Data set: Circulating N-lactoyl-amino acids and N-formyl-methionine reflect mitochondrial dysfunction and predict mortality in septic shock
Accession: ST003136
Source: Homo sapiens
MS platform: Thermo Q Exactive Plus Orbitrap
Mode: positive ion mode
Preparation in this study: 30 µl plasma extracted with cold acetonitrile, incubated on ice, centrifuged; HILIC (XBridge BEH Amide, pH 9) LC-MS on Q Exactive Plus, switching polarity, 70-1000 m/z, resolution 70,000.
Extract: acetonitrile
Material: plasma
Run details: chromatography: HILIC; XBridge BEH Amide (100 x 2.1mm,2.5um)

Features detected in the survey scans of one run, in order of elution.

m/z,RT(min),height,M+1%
902.923,6.24,7.6e5,-
861.921,6.24,7.1e5,-
727.437,6.24,6.3e5,108
439.925,6.24,6.1e5,-
949.485,6.24,5.7e5,138
966.024,6.24,3.1e5,-
606.956,6.24,2.8e5,-
821.420,6.24,2.7e5,-
123.003,6.24,2.4e5,-
71.658,6.24,2.3e5,-
669.960,6.24,2.2e5,-
750.897,6.25,9.7e5,-
602.922,6.25,6.6e5,-
563.431,6.25,5.6e5,112
728.914,6.25,5.2e5,-
427.945,6.25,4.9e5,-
604.433,6.25,4.7e5,-
684.925,6.25,4.6e5,-
564.909,6.25,4.4e5,-
648.891,6.25,2.8e5,-
422.885,6.27,1.1e6,-
356.913,6.27,7.6e5,-
378.921,6.27,4.6e5,-
482.906,6.27,4.5e5,-
106.972,6.27,3.1e5,-
171.169,6.29,1.0e6,-
102.091,6.29,1.0e6,-
340.882,6.29,8.4e5,-
296.918,6.29,6.4e5,-
118.086,6.29,6.2e5,-
225.034,6.29,5.0e5,-
146.118,6.29,2.9e5,-
219.027,6.29,2.7e5,-
78.956,6.29,2.7e5,-
244.079,6.31,7.9e5,-
486.977,6.31,7.1e5,28
86.096,6.31,7.0e5,-
463.016,6.31,6.2e5,21
349.018,6.31,4.1e5,-
503.009,6.31,3.4e5,25
548.978,6.31,2.6e5,-
568.980,6.31,2.2e5,-
570.960,6.31,2.0e5,-
545.019,6.31,1.8e5,-
654.941,6.31,1.4e5,-
156.082,6.31,1.3e5,-
360.150,6.31,1.0e5,-
716.941,6.31,9.4e4,-
314.147,6.31,4.8e4,-
695.073,6.33,1.0e6,48
443.014,6.33,9.5e5,22
176.103,6.33,8.9e5,-
464.996,6.33,8.4e5,25
717.055,6.33,7.0e5,49
159.077,6.33,5.2e5,-
441.034,6.33,4.6e5,23
739.037,6.33,3.7e5,67
239.064,6.33,3.4e5,-
353.023,6.33,3.2e5,-
151.048,6.33,3.1e5,-
165.051,6.33,2.6e5,-
375.005,6.33,2.3e5,-
148.060,6.33,2.2e5,-
288.119,6.33,2.1e5,-
109.060,6.33,2.0e5,-
187.071,6.33,1.9e5,-
217.155,6.33,1.9e5,-
159.113,6.33,1.5e5,-
263.056,6.33,1.5e5,-
78.765,6.33,1.3e5,-
391.284,6.33,1.3e5,-
133.061,6.33,1.3e5,-
289.072,6.33,1.3e5,-
367.991,6.33,1.1e5,-
209.073,6.33,9.7e4,-
214.032,6.33,8.8e4,-
231.066,6.33,8.8e4,-
173.092,6.33,8.3e4,-
546.998,6.33,7.1e4,-
166.086,6.33,6.7e4,-
142.035,6.33,6.7e4,-
72.081,6.33,6.6e4,-
247.004,6.33,6.5e4,-
355.021,6.33,6.0e4,-
144.066,6.33,5.4e4,-
116.107,6.33,5.2e4,-
213.073,6.33,5.0e4,-
155.043,6.35,4.6e5,-
189.087,6.35,2.4e5,-
262.081,6.35,2.2e5,30
346.009,6.35,2.1e5,-
152.032,6.35,2.0e5,-
227.064,6.35,1.7e5,-
222.079,6.35,1.7e5,-
177.087,6.35,1.7e5,-
185.032,6.35,1.5e5,-
271.090,6.35,1.4e5,-
197.053,6.35,1.2e5,-
261.077,6.35,1.2e5,-
217.082,6.35,1.1e5,-
229.050,6.35,9.2e4,-
259.061,6.35,8.7e4,-
330.098,6.35,7.5e4,-
367.121,6.35,6.8e4,-
130.086,6.35,6.0e4,-
251.100,6.35,4.8e4,-
124.024,6.35,4.3e4,-
389.973,6.35,4.0e4,-
457.161,6.35,3.9e4,-
72.045,6.35,3.8e4,-
376.142,6.37,8.9e5,-
379.150,6.37,2.0e5,-
392.116,6.37,1.7e5,-
95.060,6.37,1.3e5,-
395.117,6.37,7.0e4,-
102.091,6.39,7.9e5,-
157.074,6.39,2.8e5,-
194.033,6.39,2.4e5,-
359.124,6.39,2.0e5,-
447.107,6.39,1.6e5,-
144.985,6.39,1.4e5,-
430.162,6.39,1.4e5,-
469.089,6.39,1.0e5,-
386.124,6.39,7.9e4,-
172.072,6.39,4.7e4,-
129.139,6.39,4.7e4,-
214.090,6.39,4.6e4,-
501.199,6.39,4.2e4,-
559.742,6.39,3.4e4,-
274.910,6.41,6.7e5,-
162.113,6.41,5.7e5,-
316.921,6.41,2.9e5,-
340.882,6.41,2.6e5,-
82.052,6.41,6.5e4,-
464.883,6.41,5.2e4,-
290.884,6.41,4.6e4,-
552.810,6.41,4.4e4,-
526.883,6.41,4.4e4,-
318.900,6.43,2.8e5,-
422.885,6.43,1.0e5,-
205.082,6.43,6.8e4,-
570.848,6.43,6.3e4,-
279.044,6.43,4.7e4,-
528.850,6.43,4.5e4,-
548.865,6.43,4.5e4,-
438.916,6.43,4.1e4,-
632.847,6.43,3.9e4,-
508.847,6.43,3.6e4,-
257.074,6.45,4.4e5,7
371.187,6.45,2.0e5,-
349.111,6.45,2.0e5,-
111.055,6.45,1.8e5,-
191.066,6.45,1.6e5,-
279.056,6.45,1.6e5,-
337.153,6.45,1.5e5,-
257.062,6.45,1.3e5,-
108.056,6.45,1.2e5,-
399.128,6.45,1.2e5,-
301.038,6.45,1.1e5,-
288.004,6.45,6.3e4,-
134.118,6.45,5.6e4,-
213.048,6.45,5.0e4,-
323.020,6.45,4.5e4,-
486.839,6.45,4.1e4,-
151.070,6.45,4.0e4,-
374.195,6.45,3.5e4,-
89.042,6.47,3.9e4,-
163.116,6.47,3.3e4,-
145.097,6.49,8.9e4,-
346.020,6.51,4.9e5,10
365.203,6.51,1.6e5,-
368.002,6.51,1.3e5,-
175.119,6.51,7.7e4,-
342.016,6.51,6.4e4,-
112.087,6.51,5.4e4,-
371.223,6.51,5.3e4,-
363.998,6.51,4.2e4,-
298.053,6.53,8.8e5,7
320.035,6.53,2.0e5,-
311.124,6.53,4.8e4,-
281.048,6.53,3.3e4,-
84.044,6.55,7.7e5,6
284.870,6.55,6.5e5,-
382.837,6.55,5.9e5,-
191.103,6.55,5.6e5,6
241.070,6.55,5.6e5,18
404.819,6.55,3.4e5,-
555.053,6.55,3.4e5,-
183.965,6.55,3.2e5,-
157.061,6.55,3.0e5,-
205.118,6.55,2.6e5,8
238.092,6.55,2.5e5,-
189.087,6.55,2.0e5,-
132.066,6.55,2.0e5,-
435.017,6.55,1.9e5,-
292.103,6.55,1.9e5,-
160.060,6.55,1.9e5,-
274.092,6.55,1.8e5,20
144.934,6.55,1.8e5,-
132.077,6.55,1.8e5,-
